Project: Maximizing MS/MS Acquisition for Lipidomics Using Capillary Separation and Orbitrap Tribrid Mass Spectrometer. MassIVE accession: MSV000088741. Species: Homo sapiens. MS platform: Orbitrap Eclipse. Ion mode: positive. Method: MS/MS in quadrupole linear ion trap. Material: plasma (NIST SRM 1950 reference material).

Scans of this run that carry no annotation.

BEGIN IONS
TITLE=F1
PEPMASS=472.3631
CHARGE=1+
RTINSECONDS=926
56.916 5
70.953 9
86.966 5
95.089 5
102.080 8
103.031 13
105.084 28
121.019 6
127.063 100
149.038 7
181.008 6
231.194 14
247.276 5
271.136 6
291.267 7
394.109 15
401.372 7
454.270 5
END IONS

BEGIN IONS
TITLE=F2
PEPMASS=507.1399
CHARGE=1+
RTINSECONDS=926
86.089 6
89.062 2
104.105 75
105.082 20
123.018 16
124.080 8
125.014 3
184.021 100
185.005 27
326.201 4
382.664 2
413.024 2
491.362 22
END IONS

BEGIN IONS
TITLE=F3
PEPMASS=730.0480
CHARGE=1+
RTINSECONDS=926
123.996 23
155.010 23
168.893 37
234.157 33
242.191 22
268.282 31
284.781 29
318.945 23
359.060 37
453.331 100
461.223 64
491.982 25
572.327 22
583.495 32
589.860 26
603.244 31
683.495 23
688.024 25
END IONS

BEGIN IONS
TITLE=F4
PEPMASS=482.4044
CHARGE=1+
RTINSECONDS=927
70.984 8
89.055 10
104.127 61
105.079 16
123.117 15
132.989 16
146.948 30
184.041 100
185.014 26
202.057 21
216.218 15
284.698 36
334.781 17
337.243 20
391.762 10
412.256 14
465.393 18
466.417 8
END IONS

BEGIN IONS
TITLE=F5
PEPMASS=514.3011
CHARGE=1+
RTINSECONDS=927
57.015 8
74.091 13
88.088 23
89.095 33
100.131 42
104.094 77
119.075 13
123.102 8
133.062 35
133.997 12
135.044 13
184.080 100
216.156 7
328.152 7
329.171 13
414.463 8
461.414 6
496.402 23
END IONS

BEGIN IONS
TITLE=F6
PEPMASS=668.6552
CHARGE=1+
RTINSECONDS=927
165.088 5
183.959 12
196.938 5
230.104 4
238.951 4
242.274 100
243.260 56
258.965 4
326.899 4
327.212 11
428.945 4
443.248 4
457.532 4
497.555 4
526.222 4
557.122 8
580.467 4
621.314 6
END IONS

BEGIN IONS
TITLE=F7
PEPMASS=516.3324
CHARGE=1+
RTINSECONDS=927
71.093 3
85.037 5
86.087 9
87.039 4
89.082 3
102.090 27
105.104 22
119.043 11
133.067 5
146.950 3
184.113 100
185.084 28
333.296 7
359.066 2
439.338 2
457.241 25
473.267 4
498.406 23
END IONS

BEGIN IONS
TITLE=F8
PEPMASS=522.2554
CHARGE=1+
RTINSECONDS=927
104.109 76
105.122 24
167.934 2
184.049 100
185.049 33
186.130 24
339.340 2
461.191 17
504.421 20
END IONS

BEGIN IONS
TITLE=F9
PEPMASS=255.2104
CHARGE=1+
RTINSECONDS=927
55.002 21
56.967 49
69.052 27
70.936 13
81.004 12
95.029 21
97.051 17
121.081 11
123.047 12
143.091 25
157.079 26
171.163 24
173.151 16
185.179 13
195.076 17
199.127 100
213.206 18
237.192 20
END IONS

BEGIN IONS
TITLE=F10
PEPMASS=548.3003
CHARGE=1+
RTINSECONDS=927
88.996 6
119.084 73
120.029 30
133.070 15
135.954 15
137.047 8
164.991 7
184.085 100
184.942 9
186.136 12
305.359 6
398.213 5
475.390 7
489.516 7
513.435 7
531.107 7
531.548 12
532.313 8
END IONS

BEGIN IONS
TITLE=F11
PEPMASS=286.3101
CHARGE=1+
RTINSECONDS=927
57.027 55
58.020 100
69.048 26
83.073 20
85.121 37
95.084 19
109.060 22
123.029 22
135.079 19
152.972 55
154.053 38
155.028 23
170.928 67
171.944 90
201.063 60
238.031 21
240.232 31
251.226 21
END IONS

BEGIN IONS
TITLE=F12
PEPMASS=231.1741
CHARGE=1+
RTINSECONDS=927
56.933 81
81.087 28
93.125 36
95.085 34
104.985 66
107.132 34
109.112 33
119.135 38
121.067 40
133.094 61
135.134 27
143.162 35
147.013 37
156.905 30
161.084 100
175.086 98
185.081 26
213.142 44
END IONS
